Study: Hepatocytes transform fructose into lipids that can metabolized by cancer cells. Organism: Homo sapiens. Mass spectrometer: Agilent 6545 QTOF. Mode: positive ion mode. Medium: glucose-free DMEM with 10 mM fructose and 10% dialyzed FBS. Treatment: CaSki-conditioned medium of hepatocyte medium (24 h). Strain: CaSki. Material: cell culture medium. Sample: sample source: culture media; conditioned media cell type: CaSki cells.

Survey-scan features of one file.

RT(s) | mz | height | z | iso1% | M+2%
513 | 616.5 | 4.2e2 | - | - | -
513 | 1166.7 | 4.0e2 | - | - | -
513 | 1012.7 | 3.5e2 | - | - | -
513 | 1188.7 | 2.8e2 | - | - | -
514 | 484.4 | 3.0e2 | - | - | -
514 | 786.8 | 3.2e2 | - | - | -
515 | 667.5 | 4.2e2 | - | - | -
515 | 408.3 | 3.2e2 | - | - | -
515 | 672.4 | 3.3e2 | - | - | -
515 | 236.9 | 3.3e2 | - | - | -
517 | 646.0 | 4.7e2 | - | - | -
518 | 456.8 | 4.0e2 | - | - | -
519 | 645.5 | 3.9e2 | - | - | -
519 | 858.7 | 2.6e2 | - | - | -
520 | 848.5 | 4.8e2 | - | - | -
521 | 623.5 | 5.2e2 | - | - | -
522 | 265.3 | 3.7e2 | - | - | -
522 | 864.5 | 3.2e2 | - | - | -
522 | 660.8 | 4.2e2 | - | - | -
523 | 610.8 | 4.4e2 | - | - | -
524 | 398.4 | 5.6e2 | - | - | -
524 | 572.4 | 4.2e2 | - | - | -
524 | 214.9 | 3.7e2 | - | - | -
525 | 760.5 | 5.0e2 | - | - | -
525 | 936.6 | 2.6e2 | - | - | -
526 | 1166.7 | 4.0e2 | - | - | -
526 | 390.9 | 3.3e2 | - | - | -
526 | 601.9 | 3.0e2 | - | - | -
526 | 484.4 | 4.4e2 | - | - | -
528 | 858.7 | 3.6e2 | - | - | -
529 | 601.4 | 5.8e2 | - | - | -
530 | 1012.7 | 3.2e2 | - | - | -
531 | 588.8 | 3.5e2 | - | - | -
532 | 248.2 | 3.8e2 | - | - | -
533 | 579.4 | 4.6e2 | - | - | -
533 | 265.3 | 2.9e2 | - | - | -
534 | 892.5 | 3.8e2 | - | - | -
534 | 425.3 | 3.4e2 | - | - | -
534 | 616.5 | 2.8e2 | - | - | -
535 | 198.2 | 3.7e2 | - | - | -
